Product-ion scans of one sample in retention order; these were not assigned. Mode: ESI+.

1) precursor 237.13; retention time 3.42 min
strong (>30%): 103.040
medium (5-30%): 149.024
weak (<5%): 59.050 65.010 72.045 107.050 172.050 191.142 212.831

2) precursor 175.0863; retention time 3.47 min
strong (>30%): 98.985 130.066 132.045 157.077 158.061 175.087
medium (5-30%): 84.045 87.045 114.056 159.063
weak (<5%): 111.897

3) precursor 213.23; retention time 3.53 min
strong (>30%): 213.233
medium (5-30%): 88.076
weak (<5%): 90.092

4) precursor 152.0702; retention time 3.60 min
strong (>30%): 134.061 152.071
medium (5-30%): 58.066 59.074
weak (<5%): 85.038 89.061 135.064

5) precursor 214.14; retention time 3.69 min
strong (>30%): 214.142
weak (<5%): 72.082 74.097 88.077

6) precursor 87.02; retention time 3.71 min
strong (>30%): 69.993 87.020
medium (5-30%): 70.066

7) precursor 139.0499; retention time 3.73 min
strong (>30%): 121.040 139.051
weak (<5%): 83.086 93.046 95.061 98.985 122.044

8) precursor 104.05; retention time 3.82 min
strong (>30%): 61.041
medium (5-30%): 104.046
weak (<5%): 58.066 62.930

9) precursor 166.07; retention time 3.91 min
strong (>30%): 102.056 166.073
medium (5-30%): 121.032 149.024
weak (<5%): 57.934 61.053 107.086 132.138 149.047

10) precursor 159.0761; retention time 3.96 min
strong (>30%): 93.046 114.056 123.056 132.066 141.066 159.077
medium (5-30%): 60.046 68.051 69.046 81.046 87.045 95.061 96.045 99.056

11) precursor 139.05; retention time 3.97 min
strong (>30%): 121.040 139.051
medium (5-30%): 83.086 94.029 111.056
weak (<5%): 55.055 56.051 61.040 83.061 93.046 95.061 98.985 112.040 122.043

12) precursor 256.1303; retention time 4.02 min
strong (>30%): 174.149
medium (5-30%): 256.133
weak (<5%): 60.045 60.076 98.098 107.065 107.145 123.993 125.072 156.138 172.068 175.153 197.131

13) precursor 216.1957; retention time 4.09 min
strong (>30%): 216.197
medium (5-30%): 76.077 116.108
weak (<5%): 85.066 160.134

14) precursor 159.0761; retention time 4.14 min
strong (>30%): 132.066
medium (5-30%): 60.045 93.046 114.056 123.056 141.066 159.077
weak (<5%): 58.066 69.046 72.045 81.045 95.061 96.045 133.070

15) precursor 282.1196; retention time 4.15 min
strong (>30%): 166.073
weak (<5%): 72.996 91.927 114.962

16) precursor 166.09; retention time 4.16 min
strong (>30%): 166.087
medium (5-30%): 149.024
weak (<5%): 107.086 149.046 149.095

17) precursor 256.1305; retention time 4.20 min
strong (>30%): 174.149 256.132
medium (5-30%): 125.071
weak (<5%): 50.966 156.139 175.152

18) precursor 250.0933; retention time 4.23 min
strong (>30%): 232.084 250.094
medium (5-30%): 98.985 135.056
weak (<5%): 59.050 170.207 177.056 223.979 233.086 241.988

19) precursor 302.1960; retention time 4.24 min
strong (>30%): 102.092 302.197
medium (5-30%): 123.117 202.108
weak (<5%): 62.061 81.071 103.096 145.050 162.076 184.170

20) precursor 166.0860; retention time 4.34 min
strong (>30%): 166.087
medium (5-30%): 149.024
weak (<5%): 61.918 84.993 126.165

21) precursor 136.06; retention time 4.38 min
strong (>30%): 136.062
weak (<5%): 73.066 94.066 97.979 99.101 109.945

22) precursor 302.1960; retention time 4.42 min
strong (>30%): 102.092 302.197
medium (5-30%): 123.117 202.108
weak (<5%): 60.045 62.061 81.071 103.095 128.107 162.076 184.170

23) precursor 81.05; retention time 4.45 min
strong (>30%): 54.035
weak (<5%): 52.019 54.915 56.932 65.995 79.055

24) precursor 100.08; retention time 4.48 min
strong (>30%): 59.061
medium (5-30%): 60.045 81.046 100.076
weak (<5%): 55.055 82.049 83.086

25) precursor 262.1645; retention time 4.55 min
strong (>30%): 88.077 106.087 201.112 244.155 262.165
medium (5-30%): 149.024 152.193 226.145
weak (<5%): 64.903

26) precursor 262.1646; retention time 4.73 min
strong (>30%): 88.076 106.087 244.155 262.165
medium (5-30%): 201.113 226.144
weak (<5%): 56.074 70.066 83.087 149.023 150.027 245.751

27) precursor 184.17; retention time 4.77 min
strong (>30%): 102.092 184.170
weak (<5%): 73.093 83.115 101.108

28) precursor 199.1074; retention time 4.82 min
strong (>30%): 199.108
medium (5-30%): 74.097
weak (<5%): 58.066 69.071 100.076 111.117 123.092 151.087 181.098

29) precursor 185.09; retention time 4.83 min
strong (>30%): 102.092 185.092
weak (<5%): 103.095 125.071 174.808

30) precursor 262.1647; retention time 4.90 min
strong (>30%): 88.077 106.087 244.155 262.166
medium (5-30%): 201.112 226.145
weak (<5%): 70.066 83.086 100.120 115.970 142.135 149.024 245.159 247.172

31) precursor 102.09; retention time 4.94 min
strong (>30%): 59.061
medium (5-30%): 58.066 60.045 60.065 84.082 102.092
weak (<5%): 60.058 74.097

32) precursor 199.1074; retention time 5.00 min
strong (>30%): 199.108
medium (5-30%): 74.097 100.076
weak (<5%): 58.066 69.071 111.118 130.050 142.087 151.087 175.986 181.098

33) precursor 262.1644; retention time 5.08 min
strong (>30%): 88.077 106.087 244.155 262.166
medium (5-30%): 70.066 201.113 226.143
weak (<5%): 83.087 89.080 97.030 107.090 149.024 175.096 245.157

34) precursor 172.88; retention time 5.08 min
strong (>30%): 72.046 83.050 89.072 90.075 111.045 112.077 113.024 124.059 130.069

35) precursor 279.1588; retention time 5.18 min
strong (>30%): 149.024
medium (5-30%): 57.071 167.034
weak (<5%): 69.957

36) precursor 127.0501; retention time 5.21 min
strong (>30%): 127.051
medium (5-30%): 81.046
weak (<5%): 69.009 69.034 81.071 82.049 84.045 99.045 99.056 100.040 100.076 108.045 109.040 110.036

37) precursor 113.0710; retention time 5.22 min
strong (>30%): 71.061 96.069 113.072
medium (5-30%): 95.061
weak (<5%): 57.071 67.055 68.050 69.034 69.071 70.030 72.064 79.055 97.072

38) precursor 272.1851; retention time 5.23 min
strong (>30%): 58.066 272.186
medium (5-30%): 123.117
weak (<5%): 69.020 87.883 140.144 225.088

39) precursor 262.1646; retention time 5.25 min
strong (>30%): 88.077 106.087 244.155 262.165
medium (5-30%): 70.066 149.024 201.113 226.144
weak (<5%): 65.987 69.953 87.045 144.994

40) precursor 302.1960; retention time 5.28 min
strong (>30%): 102.092 302.197
medium (5-30%): 123.117
weak (<5%): 62.061 81.071 84.082 103.095 128.107 184.170

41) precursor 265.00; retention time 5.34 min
strong (>30%): 223.978 241.988
medium (5-30%): 121.028 256.004
weak (<5%): 54.926

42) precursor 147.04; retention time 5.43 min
strong (>30%): 119.050 123.965
medium (5-30%): 91.055
weak (<5%): 64.928 86.061 94.006 100.113 119.086 120.053

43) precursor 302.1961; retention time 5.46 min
strong (>30%): 102.092 302.197
medium (5-30%): 123.117
weak (<5%): 62.061 81.071 103.096 128.107 134.060 184.170

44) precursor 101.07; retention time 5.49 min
strong (>30%): 59.061
medium (5-30%): 60.045 84.082 101.072
weak (<5%): 55.055 58.066 60.065 74.097 83.086

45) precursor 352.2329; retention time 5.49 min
strong (>30%): 103.076 259.191 289.202
medium (5-30%): 153.128 271.190
weak (<5%): 59.050 81.071 87.045 95.086 151.113 171.138 213.149 260.195 335.206

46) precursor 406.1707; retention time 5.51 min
strong (>30%): 57.035 73.029 85.029 97.029 115.040 127.040 133.050 145.050 295.103
medium (5-30%): 150.077 163.061 241.072 259.083 406.169

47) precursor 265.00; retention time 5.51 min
strong (>30%): 223.977 241.988
medium (5-30%): 256.004
weak (<5%): 83.045 109.121 134.027

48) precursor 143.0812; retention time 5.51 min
strong (>30%): 143.082
medium (5-30%): 60.045 72.045 97.066 99.056
weak (<5%): 55.019 83.061 83.086 97.029 101.950 125.024 125.072 126.056 126.080

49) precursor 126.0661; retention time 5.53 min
strong (>30%): 126.067
medium (5-30%): 84.045
weak (<5%): 56.050 69.035 70.030 81.034 81.046 81.071 83.061 97.029 97.066 108.056 109.040 111.021

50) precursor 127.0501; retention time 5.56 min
strong (>30%): 84.045 127.051
weak (<5%): 56.051 69.034 70.030 72.045 81.034 81.046 83.061 85.029 85.066 99.045 109.040 109.077

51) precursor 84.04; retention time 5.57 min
strong (>30%): 56.051
medium (5-30%): 53.003 55.019 55.055
weak (<5%): 57.034

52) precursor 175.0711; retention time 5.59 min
strong (>30%): 84.045
medium (5-30%): 60.045 85.029 98.061 98.985 100.040 114.056 127.051 157.061
weak (<5%): 58.030 69.035 87.045 116.108 132.066

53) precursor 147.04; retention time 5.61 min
strong (>30%): 119.050
medium (5-30%): 91.055 123.965
weak (<5%): 69.942 83.050 86.061 105.071 106.862 119.086 120.053

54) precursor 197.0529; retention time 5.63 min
strong (>30%): 197.054
medium (5-30%): 87.045 151.076 154.048 178.058 179.119
weak (<5%): 60.990 71.050 124.133 172.000

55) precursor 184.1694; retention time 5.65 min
strong (>30%): 102.092 128.108 184.170
medium (5-30%): 72.045
weak (<5%): 84.082 103.095 129.111

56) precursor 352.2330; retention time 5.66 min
strong (>30%): 103.076 259.191 289.202
medium (5-30%): 153.128 171.138 260.195 271.191 335.207
weak (<5%): 59.050 104.080 121.087 197.154 212.841 279.066

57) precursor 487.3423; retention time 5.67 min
strong (>30%): 487.344
medium (5-30%): 155.107 175.149 187.148 205.159 245.153 249.185 307.228 433.312 451.322 469.332
weak (<5%): 95.086 231.140 249.149

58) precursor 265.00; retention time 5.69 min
strong (>30%): 223.977 241.988 256.004
weak (<5%): 60.921 65.977 136.062 183.986 241.965

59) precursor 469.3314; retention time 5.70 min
strong (>30%): 469.333
medium (5-30%): 147.117 187.149 205.159 223.170 231.139 451.322
weak (<5%): 95.086 159.117 175.149 231.176 247.171 307.230 433.312

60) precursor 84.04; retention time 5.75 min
strong (>30%): 56.051
medium (5-30%): 53.003 55.019 55.055
weak (<5%): 57.035

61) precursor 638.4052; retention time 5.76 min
strong (>30%): 134.061 152.071 638.407
weak (<5%): 95.087 130.834 135.063 153.075 163.989 175.147 187.148 205.160 439.699 539.864 620.384

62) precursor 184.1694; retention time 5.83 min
strong (>30%): 102.092 128.108 184.170
medium (5-30%): 72.045 129.111
weak (<5%): 58.066 84.082 103.095

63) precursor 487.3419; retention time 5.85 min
strong (>30%): 487.344
medium (5-30%): 205.160 223.171 227.145 231.139 245.155 249.150 249.187 451.323 469.333
weak (<5%): 133.102 147.117 187.150 307.228

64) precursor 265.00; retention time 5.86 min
strong (>30%): 223.978 241.988
medium (5-30%): 256.004
weak (<5%): 74.994 106.971 205.118 219.029 247.130

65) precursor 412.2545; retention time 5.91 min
strong (>30%): 103.040 103.076 169.123 319.212 331.214 349.223 412.256
medium (5-30%): 59.050 89.061 125.097 143.107 235.118 377.217 395.227

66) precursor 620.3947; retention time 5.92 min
strong (>30%): 134.060 152.071 620.396
weak (<5%): 147.118 151.064 153.075 205.160 405.315 433.316 451.318

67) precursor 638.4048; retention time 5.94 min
strong (>30%): 134.060 152.071 638.406
weak (<5%): 135.064 151.064 153.075 175.148 187.148 205.159 223.170 231.138 423.327 451.322 469.329

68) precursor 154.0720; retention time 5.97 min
strong (>30%): 126.078 154.073
medium (5-30%): 136.062
weak (<5%): 95.061 109.051 127.083 137.046

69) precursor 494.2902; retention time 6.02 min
strong (>30%): 134.060 152.071 494.291
medium (5-30%): 180.066
weak (<5%): 95.086 135.064 153.075 211.984 214.000 307.208 325.218

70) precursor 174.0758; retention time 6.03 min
strong (>30%): 84.045 174.077
medium (5-30%): 57.034 61.029 69.034 85.029 91.040 96.045 98.985 114.056 115.039 156.066
weak (<5%): 97.029 126.056

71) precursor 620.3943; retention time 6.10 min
strong (>30%): 134.060 152.071 620.396
weak (<5%): 95.086 135.064 147.117 151.063 153.074 205.159 213.128 231.139 405.317 433.312 451.323

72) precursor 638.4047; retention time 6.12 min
strong (>30%): 134.060 152.071 638.406
weak (<5%): 135.064 151.063 153.075 175.148 203.144 205.159 223.170 231.138 441.338 451.323 469.334

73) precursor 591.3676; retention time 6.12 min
strong (>30%): 105.034 205.159 223.170 227.143 451.322 469.332 591.369
medium (5-30%): 95.086 187.149 199.148 203.144 231.139 423.327 433.312

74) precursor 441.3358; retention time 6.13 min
strong (>30%): 203.144 423.327 441.337
medium (5-30%): 119.086 173.133 175.149 185.133 187.149 199.149 201.165 205.159 223.169 405.316 424.330

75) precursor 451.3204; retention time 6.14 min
strong (>30%): 451.322
medium (5-30%): 147.117 149.133 175.149 185.133 187.148 203.145 205.159 213.128 227.143 231.139 433.311
weak (<5%): 405.317 415.300

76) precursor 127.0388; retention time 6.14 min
strong (>30%): 69.034 81.034 97.029 109.029 127.039
medium (5-30%): 53.040 55.019 57.034 71.050 83.014 84.045 85.029 99.045 110.061

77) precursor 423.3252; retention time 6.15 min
strong (>30%): 423.327
medium (5-30%): 147.117 185.133 187.149 199.149 203.143 205.159 405.316
weak (<5%): 95.086 107.086 119.086 173.133 175.149 201.165

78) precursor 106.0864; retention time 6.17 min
strong (>30%): 58.066 106.087
medium (5-30%): 88.076 89.084
weak (<5%): 53.040 59.070 62.061 79.055 91.055

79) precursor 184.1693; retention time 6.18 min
strong (>30%): 102.092 184.170
medium (5-30%): 62.061 81.071 84.082 123.117 128.107 157.102
weak (<5%): 72.045 95.086 125.072 137.097 143.086 166.050

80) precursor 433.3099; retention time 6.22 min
strong (>30%): 433.312
medium (5-30%): 95.086 107.086 109.102 133.102 185.134 187.149 205.159 213.128 227.144 415.300
weak (<5%): 145.102 147.117 199.149

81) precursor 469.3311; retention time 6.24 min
strong (>30%): 469.333
medium (5-30%): 147.117 175.149 185.133 187.148 203.144 205.159 213.128 223.170 227.143 231.138 423.327 433.311 451.322

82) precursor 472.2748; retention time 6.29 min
strong (>30%): 103.040
medium (5-30%): 87.045 89.060 115.076 133.086 141.091 147.065 191.092 235.118 379.234 409.244 437.239 455.250 472.274

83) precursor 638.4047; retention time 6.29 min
strong (>30%): 134.060 152.071 638.406
weak (<5%): 135.064 151.063 153.075 175.149 187.149 203.144 205.159 223.170 423.327 451.322 469.333

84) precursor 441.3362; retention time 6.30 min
strong (>30%): 423.327 441.337
medium (5-30%): 147.117 173.133 175.149 185.133 187.149 199.149 201.164 203.143 205.159 223.170 405.316 424.330

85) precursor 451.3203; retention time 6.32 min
strong (>30%): 451.322
medium (5-30%): 95.086 145.101 147.117 149.133 175.149 185.132 187.148 205.159 213.128 227.143 231.138 433.311
weak (<5%): 203.144

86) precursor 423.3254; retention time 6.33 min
strong (>30%): 423.327
medium (5-30%): 147.117 185.133 199.148 203.144 205.159 405.316
weak (<5%): 107.086 119.086 121.102 149.133 173.133 175.149 187.149

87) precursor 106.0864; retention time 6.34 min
strong (>30%): 58.066 106.087
medium (5-30%): 88.077 89.084
weak (<5%): 59.070 62.061

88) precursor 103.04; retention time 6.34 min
strong (>30%): 58.066 74.097
medium (5-30%): 72.082 75.101
weak (<5%): 103.039

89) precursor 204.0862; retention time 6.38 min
strong (>30%): 126.055 144.066
medium (5-30%): 60.045 97.029 149.024 156.066 168.066 186.076 204.087
weak (<5%): 85.029 98.061 145.069 158.060 162.076

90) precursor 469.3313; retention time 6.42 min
strong (>30%): 469.333
medium (5-30%): 175.149 185.133 187.148 203.143 205.159 213.128 223.170 227.143 231.138 423.326 433.311 451.322
weak (<5%): 147.117

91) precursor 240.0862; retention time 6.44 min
strong (>30%): 69.034 97.029 104.035 107.050 119.050 240.087
medium (5-30%): 60.045 91.055 137.060 147.045 151.063 194.028 194.082 222.023

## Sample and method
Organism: Geodermatophilaceae_bacterium
MS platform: Q Exactive
Preparation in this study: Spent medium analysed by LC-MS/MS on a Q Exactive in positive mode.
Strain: URHB0062
Material: spent medium
Method: Q Exactive, positive mode, LC-MS/MS
Treatment: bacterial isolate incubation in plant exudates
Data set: Avena isolates exudates uptake
